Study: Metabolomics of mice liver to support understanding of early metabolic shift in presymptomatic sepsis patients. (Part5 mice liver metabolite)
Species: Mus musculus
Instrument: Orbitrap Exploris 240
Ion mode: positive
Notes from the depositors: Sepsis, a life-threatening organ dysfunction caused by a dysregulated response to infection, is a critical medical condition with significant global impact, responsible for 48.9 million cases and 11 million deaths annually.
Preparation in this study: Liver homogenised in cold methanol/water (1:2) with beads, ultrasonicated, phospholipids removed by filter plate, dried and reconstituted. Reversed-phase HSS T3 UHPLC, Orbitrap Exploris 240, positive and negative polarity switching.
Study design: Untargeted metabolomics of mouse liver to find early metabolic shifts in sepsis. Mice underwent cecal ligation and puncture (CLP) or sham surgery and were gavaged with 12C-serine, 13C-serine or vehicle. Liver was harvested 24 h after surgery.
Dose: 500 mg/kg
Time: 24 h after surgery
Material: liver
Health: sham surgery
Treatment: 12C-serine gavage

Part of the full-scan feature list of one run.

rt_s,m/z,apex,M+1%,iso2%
604,185.154,6.5e4,-,-
604,491.309,6.4e4,-,-
604,337.272,7.3e4,-,-
605,549.416,1.9e5,64,-
605,309.240,1.2e5,-,-
605,183.174,8.3e4,-,-
605,255.158,8.1e4,-,-
605,394.352,6.6e4,-,-
606,223.169,8.8e4,-,-
606,434.852,6.2e4,-,-
606,193.122,8.7e4,-,-
606,440.869,8.2e4,-,-
606,319.284,6.4e4,-,-
607,206.988,7.7e4,-,-
607,114.055,6.3e4,-,-
608,197.154,8.0e4,-,-
608,360.363,1.7e5,-,-
609,103.050,8.0e4,-,-
609,225.185,7.6e4,-,-
609,70.065,6.7e4,-,-
609,481.818,6.5e4,-,-
609,564.359,6.5e4,-,-
609,495.224,6.3e4,-,-
610,250.214,1.7e5,-,-
610,300.262,1.6e5,-,-
610,213.160,8.9e4,-,-
610,109.065,8.1e4,-,-
610,507.794,8.0e4,-,-
610,114.066,7.7e4,-,-
610,246.863,6.6e4,-,-
610,440.268,6.5e4,-,-
610,469.361,8.1e4,-,-
610,213.185,6.7e4,-,-
610,427.378,6.3e4,-,-
610,326.147,6.0e4,-,-
611,354.270,9.5e4,-,-
611,579.362,8.2e4,-,-
611,235.206,7.8e4,-,-
611,230.183,6.9e4,-,-
612,299.258,7.4e5,-,-
612,313.274,4.8e5,18,-
612,321.240,1.2e5,-,-
612,70.073,8.1e4,-,-
613,290.926,9.6e4,-,-
613,253.180,9.1e4,-,-
613,479.371,8.1e4,-,-
613,542.426,1.0e5,-,-
613,387.322,1.0e5,-,-
613,249.206,7.9e4,-,-
613,438.379,7.2e4,-,-
613,296.899,6.5e4,-,-
613,619.527,6.5e4,-,-
613,631.894,6.3e4,-,-
614,320.316,1.9e5,-,-
614,315.134,7.8e4,-,-
614,448.350,7.4e4,-,-
614,548.452,7.2e4,-,-
614,358.241,7.1e4,-,-
614,313.310,7.0e4,-,-
615,261.242,5.8e5,17,-
615,303.289,1.6e5,-,-
615,498.400,1.0e5,-,-
615,283.225,8.9e4,-,-
615,587.868,7.3e4,-,-
615,526.432,6.6e4,-,-
615,521.773,6.7e4,-,-
616,527.905,1.1e5,-,-
616,318.264,7.5e4,-,-
616,89.964,6.7e4,-,-
616,495.224,6.4e4,-,-
617,363.172,7.6e5,24,-
617,385.154,4.1e5,-,-
617,394.214,1.6e5,-,-
617,305.269,1.5e5,-,-
617,408.230,8.5e4,-,-
617,415.211,8.2e4,-,-
617,113.096,8.1e4,-,-
617,254.248,7.8e4,-,-
617,265.253,7.8e4,-,-
617,634.453,7.2e4,-,-
617,220.935,6.9e4,-,-
617,365.303,6.0e4,-,-
617,194.115,4.4e5,-,-
617,283.263,4.0e5,-,-
617,311.295,1.4e5,-,-
617,326.269,1.1e5,-,-
617,410.348,8.0e4,-,-
617,352.246,8.0e4,-,-
617,469.296,7.9e4,-,-
617,97.101,7.9e4,-,-
617,127.075,7.1e4,-,-
617,119.086,6.4e4,-,-
617,143.107,6.3e4,-,-
618,325.235,1.6e5,-,-
618,135.080,9.2e4,-,-
618,491.309,9.1e4,-,-
618,535.335,9.1e4,-,-
618,281.210,8.2e4,-,-
618,93.070,8.1e4,-,-
618,154.123,7.7e4,-,-
618,187.133,7.2e4,-,-
618,590.426,7.2e4,-,-
618,615.456,6.7e4,-,-
618,193.159,6.3e4,-,-
619,521.829,7.9e4,-,-
619,300.290,6.7e4,-,-
619,153.127,6.2e4,-,-
619,345.257,8.0e4,-,-
619,472.781,7.4e4,-,-
619,246.178,7.0e4,-,-
619,114.066,7.0e4,-,-
619,278.247,7.0e4,-,-
619,347.125,6.8e4,-,-
619,187.096,6.3e4,-,-
621,370.295,1.4e5,-,-
621,399.272,1.1e5,-,-
621,544.342,8.1e4,-,-
621,244.227,7.4e4,-,-
621,136.990,8.3e4,-,-
621,804.489,8.0e4,-,-
621,123.055,7.4e4,-,-
621,139.075,6.9e4,-,-
621,70.073,6.8e4,-,-
621,440.869,6.6e4,-,-
621,495.224,6.1e4,-,-
622,527.403,1.6e5,-,-
622,206.089,8.9e4,-,-
622,455.287,7.5e4,-,-
622,414.322,7.3e4,-,-
622,185.154,7.0e4,-,-
622,332.291,6.4e4,-,-
623,294.920,3.6e5,-,-
623,481.817,1.4e5,-,-
623,380.337,7.2e4,-,-
623,458.348,6.8e4,-,-
624,518.812,8.6e4,-,-
624,502.374,6.3e4,-,-
624,135.102,6.2e4,-,-
625,321.240,8.0e4,-,-
625,131.070,7.4e4,-,-
625,197.117,6.2e4,-,-
626,463.342,1.1e5,-,-
626,441.330,1.1e5,-,-
627,364.342,4.8e5,23,-
627,471.236,4.2e5,28,-
627,444.299,2.9e5,-,-
627,449.254,2.5e5,-,-
627,487.211,2.2e5,-,-
627,347.316,1.3e5,-,-
627,601.375,9.4e4,-,-
627,284.267,7.8e4,-,-
627,70.065,7.6e4,-,-
627,215.126,7.4e4,-,-
627,619.528,7.2e4,-,-
627,653.407,7.0e4,-,-
627,291.195,6.4e4,-,-
627,313.177,7.3e4,-,-
627,113.096,6.2e4,-,-
628,371.101,4.6e5,31,-
628,403.127,1.1e5,-,-
628,199.133,6.9e4,-,-
628,89.964,6.9e4,-,-
628,230.183,6.6e4,-,-
628,127.075,6.1e4,-,-
629,776.574,1.2e5,-,-
629,337.932,7.1e4,-,-
629,257.248,6.7e4,-,-
629,473.399,6.4e4,-,-
629,337.272,6.6e4,-,-
629,193.970,6.3e4,-,-
630,228.232,4.2e5,-,-
630,109.065,9.1e4,-,-
630,733.551,8.2e4,-,-
630,327.078,8.1e4,-,-
631,505.390,1.3e5,-,-
631,631.392,9.2e4,-,-
631,804.490,8.9e4,-,-
631,197.154,8.5e4,-,-
631,472.780,7.7e4,-,-
631,565.855,9.7e4,-,-
631,139.112,8.3e4,-,-
632,688.521,3.1e5,-,-
632,314.269,1.7e5,-,-
632,114.066,7.6e4,-,-
632,243.195,6.9e4,-,-
632,365.303,6.6e4,-,-
633,397.271,9.2e4,-,-
633,84.044,8.3e4,-,-
633,313.310,7.9e4,-,-
633,608.385,7.6e4,-,-
633,331.889,6.4e4,-,-
633,644.494,3.9e5,-,-
633,350.326,6.4e4,-,-
633,163.075,6.2e4,-,-
633,261.221,6.0e4,-,-
634,279.232,1.8e5,-,-
634,434.852,6.5e4,-,-
635,600.468,5.5e5,-,-
635,408.368,5.4e5,25,-
635,515.262,2.9e5,27,-
